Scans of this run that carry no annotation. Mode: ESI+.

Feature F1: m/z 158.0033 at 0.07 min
[55.8925, 4], [62.9181, 5], [68.0442, 5], [72.9478, 5], [75.0157, 5], [78.9968, 6], [83.9732, 5], [91.1139, 5], [97.0077, 7], [97.9891, 5], [102.8571, 5], [106.9920, 26], [114.1430, 5], [118.0137, 4], [120.8361, 6], [125.0026, 14], [158.0028, 100]

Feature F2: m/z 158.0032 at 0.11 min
[51.0110, 4], [56.9405, 6], [64.9010, 6], [74.8873, 6], [78.9970, 10], [95.9604, 6], [97.0077, 12], [106.9921, 25], [118.9726, 5], [125.0027, 14], [125.8793, 5], [130.0077, 7], [158.0028, 100]

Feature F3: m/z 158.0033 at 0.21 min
[63.8925, 5], [65.0128, 5], [66.9859, 6], [78.9970, 8], [91.1179, 5], [95.0588, 6], [97.0077, 9], [106.9244, 5], [106.9919, 31], [122.1520, 5], [125.0027, 11], [129.9148, 5], [148.8909, 6], [152.8129, 5], [158.0028, 100]

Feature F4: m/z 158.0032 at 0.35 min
[56.0321, 4], [62.9972, 6], [66.0463, 5], [77.0472, 5], [78.9971, 10], [85.9539, 5], [86.0930, 5], [97.0077, 9], [101.9291, 5], [106.9920, 33], [111.0431, 5], [125.0025, 15], [125.8639, 5], [143.1569, 5], [143.8628, 5], [158.0028, 100]

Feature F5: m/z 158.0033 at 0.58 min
[62.9308, 6], [78.9970, 8], [79.0923, 6], [97.0076, 8], [101.8934, 5], [106.9922, 25], [115.0965, 6], [125.0026, 14], [127.9023, 6], [140.0907, 5], [143.8146, 6], [150.1061, 6], [158.0028, 100]

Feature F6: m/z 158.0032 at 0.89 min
[74.0960, 7], [97.0078, 12], [106.9921, 22], [121.9086, 7], [125.0027, 19], [134.9958, 6], [143.8172, 6], [151.8138, 6], [156.0138, 6], [158.0029, 100]

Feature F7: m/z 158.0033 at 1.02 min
[62.9810, 6], [65.9257, 6], [78.9969, 12], [82.0194, 6], [97.0079, 9], [101.9665, 7], [106.9921, 30], [107.1348, 7], [125.0027, 14], [125.8562, 8], [133.9088, 6], [136.9221, 6], [137.1731, 7], [140.1686, 8], [158.0029, 100]

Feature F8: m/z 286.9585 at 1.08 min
[67.0451, 6], [111.0426, 7], [115.8417, 6], [124.9997, 21], [157.9758, 6], [158.0428, 6], [160.9767, 22], [186.9922, 17], [188.9903, 7], [199.0787, 6], [205.0109, 47], [205.0958, 9], [214.1677, 8], [222.9686, 44], [224.9656, 100], [243.8511, 6], [280.9782, 6], [284.0655, 21], [286.9583, 10]

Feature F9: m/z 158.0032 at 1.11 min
[78.9970, 7], [97.0075, 13], [106.9920, 22], [118.9773, 6], [120.0193, 5], [125.0026, 13], [125.8663, 5], [153.8507, 7], [158.0028, 100]

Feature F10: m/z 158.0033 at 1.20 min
[64.0615, 6], [72.9231, 5], [79.0142, 5], [88.0598, 5], [88.9255, 5], [97.0077, 16], [106.9920, 24], [110.9588, 5], [125.0027, 19], [125.8522, 8], [139.1654, 6], [158.0028, 100]

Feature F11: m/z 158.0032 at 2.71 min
[63.0949, 5], [69.0673, 5], [78.9971, 11], [97.0077, 11], [97.1104, 5], [106.9920, 26], [125.0020, 10], [127.8424, 5], [144.9302, 6], [158.0029, 100]

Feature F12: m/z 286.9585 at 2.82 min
[72.0265, 5], [80.9856, 6], [86.1050, 5], [124.9999, 25], [153.1516, 6], [160.9772, 11], [162.9734, 7], [166.9521, 6], [186.9924, 19], [188.9884, 11], [195.0869, 7], [195.1015, 8], [204.7742, 6], [204.9240, 7], [205.0093, 45], [210.0553, 6], [222.9686, 47], [223.8762, 5], [224.9656, 100], [239.7326, 6], [258.7152, 7], [267.9283, 5], [273.1373, 6], [284.0657, 23], [284.0934, 6], [286.9584, 13]

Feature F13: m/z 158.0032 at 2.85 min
[51.0530, 6], [52.0742, 6], [63.0532, 6], [68.8895, 6], [70.0677, 7], [82.0476, 6], [93.0537, 6], [97.0078, 13], [106.9922, 19], [111.0735, 7], [125.0028, 11], [125.8664, 10], [143.8274, 7], [158.0028, 100]

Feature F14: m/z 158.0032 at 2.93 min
[64.9222, 5], [66.0388, 7], [70.0097, 5], [96.8890, 5], [97.0077, 11], [106.9921, 17], [118.1183, 6], [119.0012, 6], [125.0028, 12], [133.0672, 7], [143.8213, 9], [158.0027, 100]

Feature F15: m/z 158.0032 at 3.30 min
[62.0787, 6], [78.9969, 8], [90.0820, 5], [106.9920, 30], [111.0744, 7], [117.9104, 7], [125.0023, 12], [158.0028, 100]

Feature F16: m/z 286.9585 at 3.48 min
[71.9815, 6], [108.9941, 6], [125.0003, 24], [143.8294, 6], [147.0827, 5], [160.9773, 17], [162.9736, 11], [167.9732, 6], [178.2078, 6], [186.9925, 11], [187.8214, 6], [195.0881, 8], [204.9236, 10], [205.0087, 45], [205.0939, 9], [222.9695, 39], [224.9664, 100], [232.2155, 6], [254.7289, 7], [258.7499, 7], [259.1204, 6], [271.1303, 6], [274.2826, 6], [284.0670, 18], [286.9586, 14]

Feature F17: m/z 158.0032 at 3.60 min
[51.0399, 6], [51.0723, 5], [59.8913, 6], [71.0165, 9], [71.9389, 7], [95.0689, 6], [97.0076, 10], [106.9920, 25], [109.8417, 6], [110.9997, 6], [118.9664, 6], [125.0026, 12], [133.0979, 6], [141.1681, 6], [143.8145, 7], [147.0005, 7], [154.0515, 7], [158.0029, 100]

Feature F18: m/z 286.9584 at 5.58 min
[90.9411, 7], [93.9809, 5], [110.0320, 6], [118.8813, 6], [125.0005, 18], [125.8602, 8], [160.9766, 13], [162.9740, 9], [168.8225, 7], [186.9928, 9], [189.7717, 5], [193.7684, 6], [195.0880, 9], [196.9065, 6], [204.9142, 11], [204.9673, 7], [204.9782, 12], [204.9986, 41], [205.0100, 10], [213.0981, 6], [222.9692, 45], [224.9662, 100], [228.0211, 6], [249.8997, 9], [263.0928, 6], [282.2110, 6], [284.0667, 25], [286.9582, 18]

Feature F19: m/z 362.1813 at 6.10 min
[110.0782, 6], [153.1478, 6], [155.0703, 100], [174.8027, 8], [195.0873, 12], [204.9859, 12], [204.9966, 44], [205.0816, 10], [241.1074, 19], [249.8854, 8], [259.1173, 66], [272.1864, 6], [274.2510, 10], [284.0662, 22], [302.3601, 8]

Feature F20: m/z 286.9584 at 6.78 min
[69.9364, 6], [87.9642, 9], [98.9844, 8], [112.9703, 8], [117.9168, 7], [122.8884, 7], [124.9999, 25], [132.9621, 6], [133.1370, 7], [136.8875, 7], [160.9765, 19], [179.1463, 7], [186.9921, 17], [187.8899, 7], [195.0873, 8], [204.9087, 8], [204.9944, 47], [205.0118, 10], [205.0795, 8], [222.9684, 45], [224.9656, 100], [234.2935, 7], [258.7502, 9], [271.2408, 8], [274.2330, 10], [284.0667, 24], [284.1650, 6], [286.9557, 11]

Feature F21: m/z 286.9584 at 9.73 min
[78.8795, 6], [78.9759, 6], [93.8755, 6], [109.0375, 8], [125.0001, 19], [141.0048, 6], [160.1498, 5], [160.9773, 20], [165.9028, 8], [186.9923, 18], [195.0878, 13], [204.9964, 48], [205.0818, 10], [205.2207, 6], [222.9694, 36], [224.9662, 100], [252.3055, 8], [270.7983, 6], [274.2482, 12], [279.2606, 6], [284.0251, 6], [284.0670, 24], [286.9592, 15]

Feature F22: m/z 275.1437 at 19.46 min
[81.0137, 7], [112.1472, 6], [131.0492, 100], [150.9032, 6], [152.8979, 6], [175.1663, 7], [177.1904, 6], [204.8987, 10], [204.9847, 52], [205.0155, 6], [228.2011, 6], [239.0064, 6], [252.3106, 8], [253.8054, 7], [267.8993, 6]

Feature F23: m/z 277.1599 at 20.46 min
[100.9196, 6], [115.0173, 5], [115.8794, 6], [117.0409, 6], [120.9617, 5], [133.0648, 100], [186.9019, 5], [190.2041, 6], [204.9055, 9], [204.9908, 47], [205.2155, 5], [216.1852, 5], [229.7819, 6], [243.2512, 6], [257.8320, 7], [258.0316, 5], [275.0731, 6], [277.1599, 13]

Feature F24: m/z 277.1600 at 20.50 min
[76.9537, 5], [106.8984, 7], [118.1098, 7], [121.9893, 6], [130.9065, 7], [131.0490, 10], [133.0649, 100], [133.9800, 5], [152.9269, 6], [156.9483, 5], [158.8703, 6], [169.1954, 6], [187.2323, 6], [188.0246, 6], [189.0484, 7], [204.9043, 8], [204.9896, 42], [217.9782, 6], [242.2717, 6], [250.0479, 6], [274.2481, 6], [277.1580, 13]

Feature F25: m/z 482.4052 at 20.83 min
[164.1711, 5], [190.2313, 5], [204.9043, 7], [204.9686, 5], [204.9892, 34], [205.0741, 6], [217.2675, 5], [246.0858, 5], [249.8796, 5], [257.0420, 5], [260.9009, 6], [264.9217, 5], [265.8949, 5], [274.2433, 7], [283.1756, 100], [284.0668, 19], [285.7159, 4], [287.6997, 4], [302.3537, 6], [327.0529, 4], [332.1386, 4], [373.2769, 9], [389.4101, 10], [389.4308, 6], [391.2845, 21], [418.4824, 8], [456.4603, 4], [472.4237, 8]

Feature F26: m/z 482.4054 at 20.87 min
[125.8482, 5], [138.1398, 5], [140.0491, 5], [145.9897, 4], [204.9823, 9], [204.9916, 31], [205.0035, 5], [249.8782, 5], [259.8914, 5], [274.2400, 5], [283.1747, 100], [284.0660, 16], [335.0151, 6], [350.4174, 5], [359.2164, 5], [362.2765, 6], [370.3941, 5], [389.3713, 7], [389.3959, 10], [389.4338, 4], [418.4793, 7], [427.7397, 5], [472.4182, 8]

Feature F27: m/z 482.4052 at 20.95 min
[142.8954, 6], [152.9274, 7], [190.1199, 6], [190.8017, 6], [201.0734, 7], [204.9804, 7], [204.9897, 41], [205.0757, 7], [208.2370, 6], [249.8723, 8], [262.9305, 5], [262.9390, 5], [267.9351, 6], [272.0711, 6], [274.2377, 9], [283.1748, 100], [284.0657, 21], [300.0513, 6], [336.2730, 6], [389.4083, 13], [389.4476, 9], [418.4753, 9], [424.8401, 6], [472.4200, 8]

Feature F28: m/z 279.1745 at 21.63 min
[73.9828, 4], [81.9265, 4], [81.9281, 4], [91.1026, 5], [94.9799, 4], [125.9795, 4], [133.0648, 100], [149.0233, 20], [150.9434, 5], [163.1470, 5], [171.0641, 4], [173.0953, 8], [199.2045, 4], [204.9824, 34], [274.2438, 5], [279.1739, 9]

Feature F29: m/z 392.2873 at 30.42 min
[109.9889, 14], [118.1140, 15], [127.0669, 15], [133.8706, 17], [137.8743, 14], [149.0237, 32], [159.0939, 16], [186.0591, 17], [204.8915, 19], [204.9551, 20], [204.9677, 32], [204.9773, 100], [216.0379, 14], [231.7963, 16], [252.3027, 29], [279.1590, 23], [284.0672, 55], [298.3514, 15], [335.0490, 17], [336.8458, 13], [345.2160, 18], [346.8197, 16], [389.4031, 33], [389.4410, 20], [389.4696, 19]

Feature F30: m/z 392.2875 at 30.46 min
[113.9194, 13], [134.1130, 16], [149.0236, 42], [154.8751, 15], [175.0791, 17], [176.1767, 15], [189.9533, 16], [204.8936, 25], [204.9775, 100], [204.9985, 15], [209.0304, 13], [249.8958, 20], [250.7216, 13], [254.2488, 15], [276.2999, 15], [284.0663, 49], [314.8571, 18], [335.7191, 15], [344.2806, 18], [346.2361, 17], [389.4365, 28]

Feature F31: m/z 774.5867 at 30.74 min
[204.8982, 4], [204.9840, 22], [244.2630, 3], [258.8364, 4], [274.2465, 3], [284.0676, 11], [302.3508, 4], [318.0641, 3], [359.6886, 4], [370.0355, 4], [373.2822, 5], [389.4264, 7], [445.9613, 4], [645.9478, 6], [655.3799, 4], [668.6020, 5], [673.5286, 4], [682.5471, 3], [682.6193, 4], [709.8193, 4], [774.5854, 100]

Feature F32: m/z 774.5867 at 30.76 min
[200.9929, 14], [204.9848, 100], [241.2462, 14], [244.9858, 14], [246.7230, 16], [249.8851, 18], [284.0663, 54], [302.3615, 23], [313.0642, 16], [334.6948, 15], [345.7804, 18], [389.4536, 27], [389.4703, 21], [418.4915, 22], [425.9413, 14], [450.1587, 14], [472.4410, 20], [499.2153, 16], [506.0463, 13], [537.5289, 25], [627.1085, 18], [645.9358, 30], [715.6379, 18], [742.8878, 15]

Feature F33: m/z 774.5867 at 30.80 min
[204.8950, 23], [204.9806, 100], [205.0655, 18], [210.0425, 14], [217.1905, 14], [222.1477, 16], [238.0766, 14], [252.3110, 17], [254.0602, 13], [274.2592, 27], [284.0664, 59], [289.0479, 13], [302.3702, 18], [335.0376, 16], [341.1699, 15], [350.1372, 15], [371.1122, 14], [373.2960, 18], [389.4312, 40], [466.5644, 16], [472.4550, 21], [484.5533, 16], [537.5430, 25], [606.7748, 17], [645.9234, 30], [666.7902, 18], [717.9771, 16], [729.1439, 16]

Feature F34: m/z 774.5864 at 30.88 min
[204.8980, 5], [204.9825, 30], [233.1001, 5], [241.7824, 4], [258.7739, 4], [284.0663, 17], [302.3341, 6], [305.0003, 4], [309.8370, 5], [334.9946, 5], [346.3795, 4], [373.2489, 7], [389.4143, 12], [399.4620, 5], [418.4572, 6], [484.0263, 4], [506.1736, 5], [513.4166, 4], [523.8852, 5], [537.4807, 6], [586.6373, 5], [620.4045, 4], [645.8453, 8], [693.5063, 4], [713.3735, 5], [715.5835, 5], [733.1053, 5], [774.5854, 100]

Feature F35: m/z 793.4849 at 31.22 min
[233.2037, 5], [241.7849, 5], [252.2710, 5], [253.2426, 5], [253.7802, 6], [273.8813, 6], [282.8351, 5], [284.0667, 21], [311.3643, 6], [347.3013, 5], [369.3829, 5], [373.3155, 6], [389.4155, 16], [406.3803, 5], [413.4810, 5], [448.4810, 6], [494.8375, 6], [503.6093, 6], [517.2755, 23], [544.1737, 6], [612.1219, 6], [617.1008, 5], [645.8124, 13], [707.5952, 6], [708.7780, 6], [729.1075, 6], [739.2878, 5], [793.4842, 100]

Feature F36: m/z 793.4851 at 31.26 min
[205.0736, 7], [205.7893, 6], [209.2221, 6], [252.2778, 8], [284.0666, 22], [344.8948, 6], [373.2819, 8], [389.3829, 10], [389.3984, 9], [389.4209, 11], [418.4980, 7], [448.4914, 8], [490.7386, 7], [507.5341, 6], [516.6946, 6], [517.2754, 17], [523.5180, 6], [537.5341, 10], [568.0119, 6], [615.9144, 7], [617.2303, 6], [645.8339, 14], [684.6085, 6], [689.9409, 6], [728.9501, 7], [780.6696, 6], [787.8888, 6], [793.4846, 100]

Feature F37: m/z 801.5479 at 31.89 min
[249.8987, 7], [274.2645, 9], [284.0662, 18], [308.1197, 6], [346.4262, 5], [364.4249, 7], [389.3903, 13], [389.4240, 5], [418.5150, 8], [419.1449, 5], [472.4614, 10], [505.4341, 6], [534.9398, 6], [537.5203, 7], [537.5651, 7], [553.2440, 6], [562.7938, 6], [645.9089, 13], [653.6722, 7], [678.6979, 6], [714.0224, 6], [715.6785, 7], [728.4313, 5], [801.5472, 100]

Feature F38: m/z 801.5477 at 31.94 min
[239.9666, 5], [249.8906, 5], [284.0669, 18], [300.7389, 5], [302.3693, 5], [311.3708, 5], [334.9930, 4], [335.0355, 7], [359.0428, 6], [373.2959, 7], [389.3910, 7], [389.4141, 13], [389.4339, 7], [418.4995, 6], [448.5467, 8], [472.4495, 9], [521.3096, 6], [617.0865, 8], [617.7844, 5], [645.9089, 12], [667.9355, 5], [730.2785, 5], [770.5948, 6], [781.6790, 6], [801.5467, 100]

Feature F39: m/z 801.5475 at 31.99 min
[211.2192, 5], [249.9014, 6], [252.3165, 5], [267.0729, 5], [284.0660, 20], [294.1980, 5], [302.3781, 5], [335.0487, 6], [367.3035, 6], [373.3087, 5], [389.4394, 13], [470.9843, 5], [472.4685, 8], [506.0403, 5], [510.9198, 5], [521.3059, 8], [531.6414, 4], [565.3577, 5], [586.2343, 4], [624.6263, 5], [645.9313, 9], [691.7871, 6], [698.5588, 5], [706.8277, 5], [711.1204, 6], [720.9778, 5], [728.6062, 7], [801.5467, 100]

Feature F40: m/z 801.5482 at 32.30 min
[249.8745, 7], [249.8872, 4], [251.2838, 4], [258.1401, 4], [258.8817, 5], [284.0666, 17], [329.8134, 4], [350.8208, 5], [377.1867, 5], [389.4278, 7], [389.4501, 7], [418.4775, 5], [446.0313, 4], [456.1127, 5], [472.4217, 7], [492.3201, 4], [521.3042, 8], [534.0494, 5], [573.1490, 6], [590.7347, 4], [631.7483, 5], [645.9623, 12], [649.4955, 5], [687.6210, 4], [712.4492, 6], [728.2841, 7], [795.1115, 4], [801.5464, 100]

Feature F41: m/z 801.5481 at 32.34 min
[210.8642, 5], [227.1527, 6], [244.9805, 6], [252.3126, 5], [256.9033, 6], [284.0666, 19], [333.1573, 7], [334.9925, 8], [356.2661, 6], [358.2688, 5], [373.2502, 8], [389.4247, 11], [389.4716, 7], [433.3157, 7], [454.1560, 6], [472.3940, 10], [503.5163, 6], [521.3063, 8], [525.6632, 6], [525.7911, 6], [537.4738, 7], [545.7759, 7], [617.0000, 8], [644.3143, 7], [645.9310, 15], [667.4194, 6], [697.4515, 6], [801.5480, 100]

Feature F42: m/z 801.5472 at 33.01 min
[274.2470, 10], [284.0656, 20], [302.3571, 6], [311.2107, 5], [313.3138, 6], [314.2214, 5], [357.1692, 6], [373.2816, 10], [389.3904, 8], [389.4209, 16], [403.4828, 5], [413.6621, 5], [418.4912, 9], [442.3815, 7], [448.5478, 5], [472.4367, 10], [476.8523, 7], [569.0179, 6], [584.3909, 6], [617.0519, 7], [645.9175, 14], [801.5474, 100]

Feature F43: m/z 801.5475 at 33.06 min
[230.1545, 6], [230.2359, 6], [252.3191, 7], [274.2946, 6], [278.9941, 6], [284.0661, 25], [287.2301, 6], [293.2283, 6], [343.9977, 6], [364.0887, 7], [389.4232, 5], [389.4430, 17], [418.3755, 8], [418.4523, 10], [432.3078, 6], [445.4164, 6], [472.3929, 10], [531.6756, 7], [537.4764, 7], [645.9404, 13], [700.0331, 6], [737.9281, 6], [784.3091, 7], [801.5464, 100]

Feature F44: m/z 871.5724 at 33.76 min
[243.9807, 6], [249.8976, 7], [284.0657, 19], [302.3780, 6], [389.3587, 7], [389.4440, 14], [403.0964, 6], [472.4650, 9], [484.2372, 5], [537.5591, 8], [540.9109, 5], [581.9327, 5], [638.4479, 5], [645.9764, 12], [646.0575, 5], [650.6409, 6], [666.2431, 6], [806.4547, 6], [819.9175, 6], [871.5710, 100]

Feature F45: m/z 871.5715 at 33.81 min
[249.0952, 5], [274.2601, 6], [281.9535, 5], [284.0658, 16], [303.6759, 5], [326.2571, 5], [373.3009, 7], [389.3928, 7], [389.4158, 6], [389.4425, 9], [417.3652, 5], [418.5107, 6], [425.3708, 5], [428.0688, 5], [489.5033, 6], [489.9214, 5], [533.2481, 5], [536.0297, 5], [592.4117, 5], [593.2708, 7], [631.8467, 5], [645.9013, 6], [645.9561, 10], [711.6852, 6], [719.6161, 4], [817.4966, 7], [870.0405, 5], [871.5703, 100]

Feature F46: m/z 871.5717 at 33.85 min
[251.0499, 5], [278.9345, 5], [284.0672, 17], [341.9384, 5], [350.3126, 5], [373.3101, 8], [378.7903, 5], [389.4122, 6], [389.4380, 10], [468.4319, 5], [493.9752, 5], [537.5692, 8], [549.7603, 4], [566.2331, 5], [626.8363, 5], [645.9430, 12], [646.0045, 5], [665.0024, 6], [685.4585, 5], [728.1585, 6], [733.7614, 5], [806.4186, 7], [839.9508, 6], [840.9128, 5], [845.5716, 5], [860.1971, 5], [866.0640, 5], [871.5703, 100]

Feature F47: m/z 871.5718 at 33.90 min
[249.8866, 5], [252.3192, 5], [274.2499, 6], [284.0669, 15], [310.2664, 4], [316.9440, 4], [321.6679, 4], [330.3109, 4], [335.0252, 5], [351.1262, 5], [373.2856, 5], [389.3136, 5], [389.4265, 7], [389.4441, 8], [418.4923, 5], [465.9457, 4], [472.4426, 9], [525.6146, 5], [533.2474, 6], [547.5002, 4], [593.2734, 11], [645.9365, 10], [648.8370, 5], [671.4980, 4], [811.6035, 5], [839.8754, 5], [864.4402, 5], [871.5702, 100]

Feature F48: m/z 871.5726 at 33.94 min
[238.8470, 5], [242.1804, 5], [277.1938, 5], [283.7810, 4], [284.0665, 17], [302.3490, 7], [322.3005, 5], [358.7513, 4], [389.4110, 5], [389.4452, 15], [418.4788, 8], [445.8947, 5], [451.2058, 5], [453.9851, 4], [472.4203, 6], [488.2298, 5], [535.8958, 5], [537.5098, 7], [574.4757, 6], [576.3405, 6], [593.2723, 6], [600.9078, 5], [645.9501, 9], [665.3754, 6], [715.6197, 6], [807.9134, 5], [839.8601, 7], [871.5712, 100]

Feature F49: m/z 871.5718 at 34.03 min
[236.9288, 7], [246.9241, 7], [252.3195, 8], [255.9766, 6], [273.9266, 6], [274.2367, 6], [275.9775, 7], [284.0665, 22], [319.0306, 7], [389.4341, 9], [389.4606, 9], [389.4680, 9], [481.0312, 7], [507.1835, 7], [508.5043, 6], [552.0277, 8], [553.2208, 6], [572.5557, 6], [593.2814, 8], [611.4115, 6], [625.3557, 6], [645.3160, 7], [645.9328, 15], [694.5712, 6], [705.2581, 7], [789.0995, 7], [854.8636, 7], [871.5706, 100]

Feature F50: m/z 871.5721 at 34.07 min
[245.9759, 6], [249.8823, 8], [284.0667, 20], [357.7757, 7], [389.3906, 7], [389.4391, 9], [389.4771, 10], [399.1323, 6], [414.7522, 7], [418.4854, 8], [463.5069, 6], [472.4358, 8], [537.5204, 7], [546.5316, 7], [593.2738, 10], [606.9835, 7], [645.9106, 14], [689.2452, 7], [714.7289, 6], [715.6514, 8], [729.1573, 6], [730.2807, 7], [791.8053, 6], [805.8928, 6], [806.4100, 9], [840.8658, 8], [860.5557, 8], [871.5710, 100]

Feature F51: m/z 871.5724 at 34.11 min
[248.0683, 6], [252.2955, 9], [277.1022, 6], [282.3506, 5], [284.0667, 23], [302.6870, 7], [311.7247, 6], [338.2695, 7], [373.2937, 11], [389.3780, 7], [389.4327, 7], [389.4649, 8], [428.4880, 6], [458.2680, 6], [472.4465, 7], [500.6545, 6], [507.9160, 6], [509.1395, 8], [645.8647, 12], [665.9005, 6], [754.3656, 5], [776.4307, 6], [801.1921, 6], [806.4078, 8], [840.9481, 6], [867.2044, 6], [871.5698, 100]

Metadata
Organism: Chrysotila carterae
MS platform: LTQ Orbitrap
Sample: material: microalgal culture extract; extract: ethyl acetate; strain: CCAP 961-2
Data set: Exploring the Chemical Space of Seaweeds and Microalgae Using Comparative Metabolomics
